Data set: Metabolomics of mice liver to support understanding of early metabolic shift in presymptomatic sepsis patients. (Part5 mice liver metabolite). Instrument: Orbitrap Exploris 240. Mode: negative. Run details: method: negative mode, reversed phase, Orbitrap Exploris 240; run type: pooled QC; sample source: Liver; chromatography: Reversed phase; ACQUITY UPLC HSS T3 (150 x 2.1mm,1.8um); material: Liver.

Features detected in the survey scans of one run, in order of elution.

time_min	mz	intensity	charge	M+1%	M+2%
8.47	514.893	5.4e4	-	-	-
8.47	165.844	4.6e4	-	-	-
8.47	190.888	4.2e4	-	-	-
8.47	624.754	3.9e4	-	-	-
8.49	172.894	5.9e4	-	-	-
8.49	212.921	5.4e4	-	-	-
8.49	209.919	4.9e4	-	-	-
8.49	147.947	4.0e4	-	-	-
8.49	309.857	3.8e4	-	-	-
8.50	252.916	1.7e5	-	-	-
8.50	387.286	7.4e4	-	-	-
8.50	446.906	6.2e4	-	-	-
8.50	237.873	5.0e4	-	-	-
8.51	333.135	2.0e5	-	-	-
8.51	214.867	1.5e5	-	-	-
8.51	350.125	1.4e5	-	-	-
8.51	159.897	1.4e5	-	-	-
8.51	161.850	1.2e5	-	-	-
8.51	401.123	1.2e5	-	-	-
8.51	213.873	9.1e4	-	-	-
8.51	180.906	8.9e4	-	-	-
8.51	233.861	8.8e4	-	-	-
8.51	209.923	8.1e4	-	-	-
8.51	615.040	6.6e4	-	-	-
8.51	184.856	5.7e4	-	-	-
8.51	171.886	5.2e4	-	-	-
8.51	295.882	5.2e4	-	-	-
8.51	479.066	4.9e4	-	-	-
8.51	285.853	4.6e4	-	-	-
8.51	103.920	4.3e4	-	-	-
8.51	406.862	4.1e4	-	-	-
8.51	171.947	3.9e4	-	-	-
8.52	517.968	8.4e4	-	-	-
8.52	206.855	6.4e4	-	-	-
8.52	212.882	5.6e4	-	-	-
8.52	266.896	4.2e4	-	-	-
8.52	320.834	3.9e4	-	-	-
8.54	243.890	2.0e5	-	-	-
8.54	123.878	9.1e4	-	-	-
8.54	204.018	5.8e4	-	-	-
8.54	476.830	5.7e4	-	-	-
8.54	511.827	5.3e4	-	-	-
8.54	309.153	4.3e4	-	-	-
8.54	289.895	4.1e4	-	-	-
8.54	582.881	3.8e4	-	-	-
8.55	183.848	1.8e5	-	-	-
8.55	219.950	9.8e4	-	-	-
8.55	125.899	8.5e4	-	-	-
8.55	245.887	7.3e4	-	-	-
8.55	433.128	5.8e4	-	-	-
8.55	170.910	5.7e4	-	-	-
8.55	446.161	5.1e4	-	-	-
8.55	175.910	5.0e4	-	-	-
8.55	443.083	4.5e4	-	-	-
8.55	263.866	4.0e4	-	-	-
8.56	365.140	1.7e5	-	-	-
8.56	102.933	6.2e4	-	-	-
8.56	382.130	5.6e4	-	-	-
8.57	143.935	1.5e5	-	-	-
8.57	223.901	1.0e5	-	-	-
8.57	136.902	6.5e4	-	-	-
8.57	622.761	4.7e4	-	-	-
8.57	511.071	4.2e4	-	-	-
8.57	464.164	4.1e4	-	-	-
8.57	106.944	4.1e4	-	-	-
8.58	146.931	7.4e4	-	-	-
8.58	235.858	6.8e4	-	-	-
8.58	393.894	5.1e4	-	-	-
8.58	647.046	4.7e4	-	-	-
8.60	157.899	2.3e5	-	-	-
8.60	163.847	1.1e5	-	-	-
8.60	162.893	5.4e4	-	-	-
8.60	324.881	4.5e4	-	-	-
8.60	498.784	4.3e4	-	-	-
8.61	123.902	2.3e5	-	-	-
8.61	593.795	6.0e4	-	-	-
8.61	283.856	5.5e4	-	-	-
8.61	93.909	5.3e4	-	-	-
8.61	724.702	4.9e4	-	-	-
8.61	269.877	4.9e4	-	-	-
8.61	161.894	4.8e4	-	-	-
8.61	160.977	4.4e4	-	-	-
8.61	458.001	4.2e4	-	-	-
8.61	325.907	4.1e4	-	-	-
8.61	410.812	4.1e4	-	-	-
8.62	219.863	1.6e5	-	-	-
8.62	253.919	1.6e5	-	-	-
8.62	604.792	4.6e4	-	-	-
8.63	524.849	1.1e5	-	-	-
8.63	247.902	9.0e4	-	-	-
8.63	102.934	7.4e4	-	-	-
8.63	228.908	6.9e4	-	-	-
8.63	172.909	5.4e4	-	-	-
8.63	199.900	4.5e4	-	-	-
8.63	464.803	4.2e4	-	-	-
8.63	480.811	3.8e4	-	-	-
8.64	349.836	2.1e5	-	-	-
8.64	222.950	7.8e4	-	-	-
8.64	656.715	6.5e4	-	-	-
8.64	325.833	6.2e4	-	-	-
8.64	302.912	6.0e4	-	-	-
8.64	222.901	5.6e4	-	-	-
8.64	237.931	5.4e4	-	-	-
8.64	305.861	4.6e4	-	-	-
8.64	178.911	4.2e4	-	-	-
8.64	297.925	4.0e4	-	-	-
8.64	136.984	3.8e4	-	-	-
8.65	122.894	9.2e4	-	-	-
8.66	589.761	7.4e4	-	-	-
8.66	453.787	6.9e4	-	-	-
8.66	622.707	5.8e4	-	-	-
8.66	171.879	4.7e4	-	-	-
8.66	274.960	3.8e4	-	-	-
8.67	203.886	2.6e5	-	-	-
8.67	240.872	1.3e5	-	-	-
8.67	190.934	6.8e4	-	-	-
8.67	191.860	6.0e4	-	-	-
8.67	88.933	5.2e4	-	-	-
8.67	330.899	4.0e4	-	-	-
8.68	158.908	2.2e5	-	-	-
8.68	289.934	2.2e5	-	-	-
8.68	279.905	2.2e5	-	-	-
8.68	226.892	1.8e5	-	-	-
8.68	129.867	1.6e5	-	-	-
8.68	228.846	1.5e5	-	-	-
8.68	293.885	1.1e5	-	-	-
8.68	242.887	7.4e4	-	-	-
8.68	281.902	6.9e4	-	-	-
8.68	511.828	5.6e4	-	-	-
8.68	183.856	5.3e4	-	-	-
8.68	127.942	4.8e4	-	-	-
8.68	207.968	4.4e4	-	-	-
8.68	190.888	3.8e4	-	-	-
8.68	83.931	3.8e4	-	-	-
8.69	313.239	2.1e5	1	24	-
8.69	150.877	1.5e5	-	-	-
8.69	448.132	1.1e5	-	-	-
8.69	458.161	1.1e5	-	-	-
8.69	187.861	9.8e4	-	-	-
8.69	297.827	8.0e4	-	-	-
8.69	219.845	5.6e4	-	-	-
8.69	524.775	4.8e4	-	-	-
8.69	233.890	3.8e4	-	-	-
8.71	193.877	2.5e5	-	-	-
8.71	676.797	7.2e4	-	-	-
8.71	654.805	4.6e4	-	-	-
8.71	146.884	4.5e4	-	-	-
8.71	657.749	4.3e4	-	-	-
8.71	530.792	4.0e4	-	-	-
8.71	224.909	3.9e4	-	-	-
8.71	256.867	3.9e4	-	-	-
8.71	678.796	3.7e4	-	-	-
8.72	174.908	5.9e4	-	-	-
8.72	541.824	4.0e4	-	-	-
8.72	496.790	3.9e4	-	-	-
8.73	471.837	6.3e4	-	-	-
8.73	339.807	5.4e4	-	-	-
8.73	660.824	5.0e4	-	-	-
8.74	207.976	6.0e4	-	-	-
8.74	324.835	5.6e4	-	-	-
8.74	672.780	4.4e4	-	-	-
8.74	241.914	4.3e4	-	-	-
8.75	133.907	1.9e5	-	-	-
8.75	474.835	1.4e5	-	-	-
8.75	238.937	1.2e5	-	-	-
8.75	542.822	9.8e4	-	-	-
8.75	470.838	6.9e4	-	-	-
8.75	536.805	6.3e4	-	-	-
8.75	534.781	5.9e4	-	-	-
8.75	610.809	5.7e4	-	-	-
8.75	523.774	5.5e4	-	-	-
8.75	126.874	4.3e4	-	-	-
8.76	210.867	6.5e4	-	-	-
8.76	747.692	5.0e4	-	-	-
8.77	128.878	1.4e5	-	-	-
8.77	199.887	4.8e4	-	-	-
8.78	388.155	6.4e4	-	-	-
8.79	118.993	1.2e5	-	-	-
8.79	390.907	1.2e5	1	27	-
8.79	92.920	9.3e4	-	-	-
8.79	145.926	4.0e4	-	-	-
8.80	421.226	2.7e5	1	14	-
8.80	527.275	2.0e5	1	33	-
8.80	609.250	1.7e5	1	40	-
8.80	647.206	1.4e5	1	39	-
8.80	549.201	1.4e5	-	-	-
8.80	265.148	1.4e5	-	-	-
8.80	761.198	1.3e5	1	37	-
8.80	565.238	1.3e5	1	35	-
8.80	598.239	1.3e5	-	-	-
8.80	692.204	1.2e5	-	-	-
8.80	687.193	1.0e5	-	-	-
8.80	615.194	9.1e4	-	-	-
8.80	677.238	8.6e4	-	-	-
8.80	185.947	8.6e4	-	-	-
8.80	574.144	8.1e4	-	-	-
8.80	574.224	6.6e4	-	-	-
8.80	683.256	6.1e4	-	-	-
8.80	649.132	4.9e4	-	-	-
8.80	557.198	4.7e4	-	-	-
8.80	539.860	3.8e4	-	-	-
8.81	923.543	2.8e5	1	48	-
8.81	559.236	2.8e5	1	27	31
8.81	579.218	2.7e5	1	35	-
8.81	410.299	2.5e5	-	-	-
8.81	541.263	2.5e5	-	-	-
8.81	456.305	2.3e5	-	-	-
8.81	501.201	2.1e5	-	-	-
8.81	913.587	2.0e5	-	-	-
8.81	615.268	2.0e5	1	40	-
8.81	703.167	1.6e5	-	-	-
8.81	725.148	1.6e5	1	32	44
8.81	255.929	1.6e5	-	-	-
8.81	620.223	1.4e5	1	39	-
8.81	197.963	1.4e5	-	-	-
8.81	110.976	1.3e5	-	-	-
8.81	494.228	1.3e5	-	-	-
8.81	496.284	1.2e5	-	-	-
8.81	715.200	1.2e5	1	47	-
8.81	793.136	1.1e5	-	-	-
8.81	469.264	1.1e5	-	-	-
8.81	647.132	1.0e5	-	-	-
8.81	353.200	8.9e4	-	-	-
8.81	203.087	8.6e4	-	-	-
8.81	203.074	7.3e4	-	-	-
8.81	611.155	7.3e4	-	-	-
8.81	755.180	7.3e4	-	-	-
8.81	495.267	6.2e4	-	-	-
8.81	501.275	5.6e4	-	-	-
8.81	555.195	5.4e4	-	-	-
8.81	705.167	5.4e4	-	-	-
8.81	102.828	5.3e4	-	-	-
8.81	186.934	5.0e4	-	-	-
8.81	537.252	4.5e4	-	-	-
8.81	187.098	4.3e4	-	-	-
8.81	126.905	4.2e4	-	-	-
8.81	152.978	4.1e4	-	-	-
8.81	189.940	4.1e4	-	-	-
8.81	344.864	4.1e4	-	-	-
8.82	115.921	2.7e5	-	-	-
8.82	529.803	2.5e5	-	-	-
8.82	98.939	1.9e5	-	-	-
8.82	134.895	1.2e5	-	-	-
8.82	102.932	1.1e5	-	-	-
8.82	143.952	1.0e5	-	-	-
8.82	569.306	8.2e4	-	-	-
8.82	174.926	6.7e4	-	-	-
8.82	171.947	5.7e4	-	-	-
8.82	696.143	5.2e4	-	-	-
8.82	248.922	4.6e4	-	-	-
8.82	349.903	4.3e4	-	-	-
8.82	401.958	3.8e4	-	-	-
8.84	559.177	2.6e5	1	49	31
8.84	624.215	2.5e5	-	-	-
8.84	569.206	2.3e5	1	40	-
8.84	395.903	1.5e5	-	-	-
8.84	455.188	1.3e5	-	-	-
8.84	445.149	1.1e5	-	-	-
8.84	393.250	1.1e5	-	-	-
8.84	300.920	9.9e4	-	-	-
8.84	412.192	8.2e4	-	-	-
8.84	573.218	6.8e4	-	-	-
8.84	572.147	6.6e4	-	-	-
8.84	540.165	6.5e4	-	-	-
8.84	582.179	5.1e4	-	-	-
8.84	141.936	5.1e4	-	-	-
8.84	404.954	4.9e4	-	-	-
8.84	293.178	4.5e4	-	-	-
8.84	84.991	4.5e4	-	-	-
8.85	446.161	1.6e5	-	-	-
8.85	394.152	1.3e5	-	-	-
8.85	474.106	4.9e4	-	-	-
8.86	436.132	1.6e5	-	-	-
8.86	377.162	1.1e5	-	-	-
8.86	102.934	8.0e4	-	-	-
8.87	190.888	4.4e4	-	-	-
8.87	754.739	4.2e4	-	-	-
8.89	173.876	3.9e4	-	-	-
8.92	327.831	4.3e4	-	-	-
8.93	544.998	2.2e5	-	-	-
8.93	530.024	1.1e5	-	-	-
8.93	223.901	1.1e5	-	-	-
8.93	600.007	1.0e5	-	-	-
8.93	174.951	3.8e4	-	-	-
8.95	119.908	2.0e5	-	-	-
8.95	219.951	9.1e4	-	-	-
8.95	511.962	7.3e4	-	-	-
8.95	127.942	6.5e4	-	-	-
8.95	283.856	5.8e4	-	-	-
8.95	175.910	4.6e4	-	-	-
8.95	358.841	3.8e4	-	-	-
8.96	379.156	2.8e5	1	24	-
8.96	447.144	1.1e5	-	-	-
8.96	396.146	1.0e5	-	-	-
8.96	525.087	9.0e4	-	-	-
8.96	593.074	6.3e4	-	-	-
8.96	661.062	5.6e4	-	-	-
8.96	515.131	5.3e4	-	-	-
8.96	406.862	5.1e4	-	-	-
8.96	132.923	4.7e4	-	-	-
8.96	119.033	3.8e4	-	-	-
8.97	457.099	9.6e4	-	-	-
8.97	102.933	6.4e4	-	-	-
8.97	210.867	5.6e4	-	-	-
8.97	308.864	4.9e4	-	-	-
8.98	330.899	3.9e4	-	-	-
8.99	489.825	4.7e4	-	-	-
8.99	293.179	4.3e4	-	-	-
8.99	657.749	4.2e4	-	-	-
8.99	104.929	4.0e4	-	-	-
9.00	178.911	4.0e4	-	-	-
9.00	124.891	3.7e4	-	-	-
9.01	165.844	4.2e4	-	-	-
9.01	216.870	3.8e4	-	-	-
9.02	174.926	4.3e4	-	-	-
9.03	223.902	1.4e5	-	-	-
9.03	102.934	9.3e4	-	-	-
9.03	256.868	4.4e4	-	-	-
9.05	452.923	4.0e4	-	-	-
9.06	408.101	2.4e5	-	-	-
9.06	418.130	1.7e5	-	-	-
9.06	398.072	1.4e5	-	-	-
9.06	219.951	1.0e5	-	-	-
9.06	400.069	1.0e5	-	-	-
9.06	511.827	6.4e4	-	-	-
9.06	489.175	5.2e4	-	-	-
9.06	231.871	4.9e4	-	-	-
9.06	302.874	3.8e4	-	-	-
9.07	266.896	3.8e4	-	-	-
9.08	738.022	5.5e4	-	-	-
9.08	492.167	5.5e4	-	-	-
9.08	417.208	4.6e4	-	-	-
9.08	380.922	4.6e4	-	-	-
9.08	593.099	4.6e4	-	-	-
9.08	480.140	4.2e4	-	-	-
9.08	474.781	4.0e4	-	-	-
9.08	484.135	3.9e4	-	-	-
9.09	495.115	2.6e5	1	23	37
9.09	459.139	2.4e5	1	32	-
9.09	514.148	1.5e5	-	-	-
9.09	482.138	1.4e5	-	-	-
9.09	550.125	7.8e4	-	-	-
9.09	383.221	6.1e4	-	-	-
9.09	434.137	5.9e4	-	-	-
9.09	455.188	5.8e4	-	-	-
9.09	444.166	5.4e4	-	-	-
9.09	476.104	5.3e4	-	-	-
9.09	384.874	4.8e4	-	-	-
9.09	510.083	4.5e4	-	-	-
9.09	508.085	4.5e4	-	-	-
9.09	508.135	4.4e4	-	-	-
9.09	257.919	4.1e4	-	-	-
9.09	390.872	4.0e4	-	-	-
9.09	463.151	3.9e4	-	-	-
9.11	199.887	4.6e4	-	-	-
9.12	149.887	2.2e5	-	-	-
9.12	325.906	4.6e4	-	-	-
9.14	443.332	1.8e5	1	21	-
9.14	532.220	1.3e5	-	-	-
9.14	542.249	1.0e5	-	-	-
9.14	573.788	4.2e4	-	-	-
9.15	522.193	5.8e4	-	-	-
9.15	283.856	4.1e4	-	-	-
9.17	557.202	9.8e4	-	-	-
9.17	165.844	4.8e4	-	-	-
9.18	489.214	2.0e5	1	21	-
9.18	506.205	9.8e4	-	-	-
9.18	237.873	5.2e4	-	-	-
9.18	567.157	5.1e4	-	-	-
9.18	285.853	4.3e4	-	-	-
9.18	406.122	4.3e4	-	-	-
9.18	384.874	4.2e4	-	-	-
9.18	416.150	3.9e4	-	-	-
9.19	127.942	4.5e4	-	-	-
9.19	271.228	4.3e4	-	-	-
9.19	165.894	3.9e4	-	-	-
9.19	635.144	3.9e4	-	-	-
9.20	250.884	4.6e4	-	-	-
9.20	251.938	4.3e4	-	-	-
9.21	102.934	8.1e4	-	-	-
9.21	619.767	4.7e4	-	-	-
9.21	624.707	4.2e4	-	-	-
9.22	178.904	4.5e4	-	-	-
9.22	474.192	4.1e4	-	-	-
9.22	489.825	3.9e4	-	-	-
9.23	541.824	4.5e4	-	-	-
9.25	510.133	9.9e4	-	-	-
9.25	622.707	6.2e4	-	-	-
9.26	709.991	2.1e5	1	26	-
9.26	373.204	1.2e5	-	-	-
9.26	418.130	1.2e5	-	-	-
9.26	480.103	1.1e5	-	-	-
9.26	470.074	7.0e4	-	-	-
9.26	411.881	6.1e4	-	-	-
9.26	564.060	6.1e4	-	-	-
9.26	434.049	5.4e4	-	-	-
9.26	402.066	4.7e4	-	-	-
9.28	421.079	1.7e5	1	21	42
9.28	699.962	1.2e5	-	-	-
9.28	431.107	9.0e4	-	-	-
